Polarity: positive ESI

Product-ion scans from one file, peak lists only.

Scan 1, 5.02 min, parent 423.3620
[
- 92.027 | 999
- 423.364 | 488
]

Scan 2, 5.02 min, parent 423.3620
[
- 92.025 | 999
- 92.031 | 873
- 423.366 | 856
]

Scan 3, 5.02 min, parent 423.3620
[
- 92.026 | 999
- 423.363 | 730
]

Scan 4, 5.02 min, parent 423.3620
[
- 92.031 | 919
- 423.361 | 999
]

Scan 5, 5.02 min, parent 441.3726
[
- 92.030 | 999
- 441.371 | 584
]

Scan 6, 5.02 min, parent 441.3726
[
- 92.027 | 757
- 441.371 | 999
]

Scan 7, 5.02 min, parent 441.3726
[
- 92.030 | 999
- 441.376 | 567
]

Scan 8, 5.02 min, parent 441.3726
[
- 92.029 | 999
- 441.371 | 666
]

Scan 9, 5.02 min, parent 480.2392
[
- 95.086 | 288
- 98.976 | 340
- 109.101 | 425
- 158.997 | 273
- 176.989 | 642
- 177.007 | 308
- 195.000 | 999
- 219.018 | 417
- 237.011 | 756
- 423.363 | 258
]

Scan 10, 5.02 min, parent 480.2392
[
- 92.028 | 843
- 176.989 | 969
- 195.000 | 999
- 237.009 | 516
]

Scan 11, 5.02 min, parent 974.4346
[
- 217.195 | 61
- 405.352 | 244
- 406.356 | 90
- 423.362 | 999
- 424.366 | 329
- 425.371 | 62
- 441.233 | 41
- 441.373 | 716
- 442.376 | 247
- 461.745 | 90
- 480.240 | 336
- 481.241 | 73
- 483.236 | 54
- 490.246 | 51
- 491.247 | 47
- 508.739 | 44
- 519.246 | 380
- 519.386 | 44
- 520.247 | 124
- 582.781 | 36
- 603.426 | 45
- 621.436 | 85
- 645.437 | 327
- 646.440 | 134
- 663.447 | 560
- 664.451 | 233
- 665.454 | 58
- 741.460 | 95
- 742.462 | 37
- 783.489 | 101
- 784.494 | 46
- 843.510 | 84
- 844.513 | 56
- 865.491 | 233
- 866.495 | 114
- 974.436 | 113
]

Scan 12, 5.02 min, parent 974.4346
[
- 776.376 | 999
]

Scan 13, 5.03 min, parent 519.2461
[
- 405.352 | 244
- 406.356 | 90
- 423.362 | 999
- 424.366 | 329
- 425.371 | 62
- 441.373 | 716
- 442.376 | 247
- 443.380 | 35
- 461.745 | 90
- 464.743 | 21
- 480.240 | 336
- 481.241 | 66
- 483.236 | 54
- 519.246 | 380
]

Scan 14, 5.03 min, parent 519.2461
[
- 79.022 | 470
- 81.070 | 302
- 92.027 | 698
- 98.976 | 337
- 109.101 | 360
- 116.986 | 298
- 173.012 | 329
- 176.989 | 789
- 195.000 | 999
- 219.017 | 447
- 237.010 | 883
- 321.050 | 419
- 423.362 | 370
]

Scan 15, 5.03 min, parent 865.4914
[
- 92.026 | 999
- 865.485 | 317
]

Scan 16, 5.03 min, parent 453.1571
[
- 285.062 | 51
- 324.070 | 69
- 332.279 | 88
- 347.185 | 137
- 348.187 | 36
- 369.167 | 229
- 370.170 | 48
- 375.143 | 999
- 376.147 | 233
- 392.242 | 324
- 393.246 | 73
- 397.125 | 164
- 398.130 | 41
- 453.157 | 180
]

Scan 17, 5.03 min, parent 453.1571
[
- 375.144 | 999
- 393.057 | 214
]

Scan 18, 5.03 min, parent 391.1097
[
- 275.149 | 269
- 292.176 | 588
- 297.131 | 848
- 298.135 | 134
- 391.110 | 999
]

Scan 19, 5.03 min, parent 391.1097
[
- 149.024 | 850
- 227.096 | 459
- 245.106 | 999
]

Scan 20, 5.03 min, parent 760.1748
[
- 760.176 | 999
]

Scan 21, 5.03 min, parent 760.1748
[
- 474.128 | 999
]

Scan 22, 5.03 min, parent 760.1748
[
- 617.149 | 999
]

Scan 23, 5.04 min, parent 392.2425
[
- 263.031 | 31
- 265.051 | 22
- 302.038 | 22
- 331.081 | 999
- 332.084 | 185
- 333.086 | 31
- 375.143 | 83
- 392.242 | 27
]

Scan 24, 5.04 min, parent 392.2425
[
- 269.152 | 881
- 271.169 | 227
- 273.147 | 227
- 287.164 | 229
- 315.157 | 810
- 347.185 | 999
- 375.143 | 808
- 392.242 | 191
]

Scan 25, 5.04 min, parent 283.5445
[
- 63.998 | 29
- 79.022 | 999
- 84.960 | 147
- 92.028 | 36
- 102.970 | 28
- 162.973 | 78
- 164.969 | 44
- 180.984 | 255
- 181.987 | 80
- 182.979 | 151
- 198.994 | 47
- 200.990 | 29
- 233.029 | 29
- 235.025 | 32
- 242.035 | 116
- 242.983 | 43
]

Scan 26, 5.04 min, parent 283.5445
[
- 79.022 | 999
- 84.960 | 287
- 92.030 | 30
- 102.970 | 30
- 162.973 | 53
- 180.984 | 205
- 181.986 | 64
- 182.979 | 129
- 198.994 | 32
- 205.023 | 33
- 233.029 | 29
- 242.035 | 60
- 242.983 | 36
]

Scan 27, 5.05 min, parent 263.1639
[
- 263.164 | 999
]

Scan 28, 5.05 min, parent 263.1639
[
- 62.019 | 464
- 92.026 | 616
- 151.038 | 397
- 152.952 | 559
- 154.967 | 460
- 170.961 | 303
- 198.956 | 999
- 221.948 | 276
]

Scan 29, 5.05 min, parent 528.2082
[
- 92.027 | 182
- 173.083 | 340
- 174.091 | 320
- 201.101 | 999
- 295.107 | 137
- 297.122 | 608
- 366.156 | 171
- 367.166 | 310
- 528.204 | 270
]

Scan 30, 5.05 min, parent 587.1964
[
- 174.091 | 605
- 201.102 | 903
- 297.123 | 451
- 353.080 | 489
- 367.164 | 671
- 371.091 | 231
- 407.089 | 105
- 425.099 | 112
- 497.119 | 306
- 515.132 | 116
- 529.213 | 164
- 548.191 | 999
- 548.692 | 442
- 567.161 | 166
]

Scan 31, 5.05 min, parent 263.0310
[
- 234.030 | 222
- 244.537 | 357
- 246.557 | 455
- 247.059 | 157
- 252.524 | 367
- 253.543 | 192
- 254.543 | 154
- 255.544 | 68
- 263.031 | 999
]

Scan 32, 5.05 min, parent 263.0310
[
- 62.019 | 467
- 79.022 | 999
- 152.952 | 719
- 154.967 | 483
- 170.962 | 398
- 198.956 | 918
]

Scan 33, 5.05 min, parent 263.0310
[
- 62.019 | 527
- 79.021 | 999
- 84.960 | 224
- 92.029 | 548
- 152.951 | 448
- 154.967 | 229
- 170.961 | 344
- 198.956 | 900
]

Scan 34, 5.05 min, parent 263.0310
[
- 62.019 | 681
- 79.021 | 818
- 92.030 | 613
- 152.952 | 946
- 154.966 | 454
- 170.961 | 676
- 180.984 | 427
- 198.955 | 999
- 221.948 | 385
]

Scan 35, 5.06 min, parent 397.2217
[
- 257.095 | 239
- 397.222 | 999
]

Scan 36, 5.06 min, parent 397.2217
[
- 83.050 | 999
- 217.159 | 259
]

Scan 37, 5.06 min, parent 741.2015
[
- 741.203 | 999
]

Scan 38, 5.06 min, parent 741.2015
[
- 287.054 | 999
]

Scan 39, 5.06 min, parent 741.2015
[
- 287.055 | 999
]

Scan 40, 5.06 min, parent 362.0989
[
- 325.112 | 147
- 362.099 | 999
]
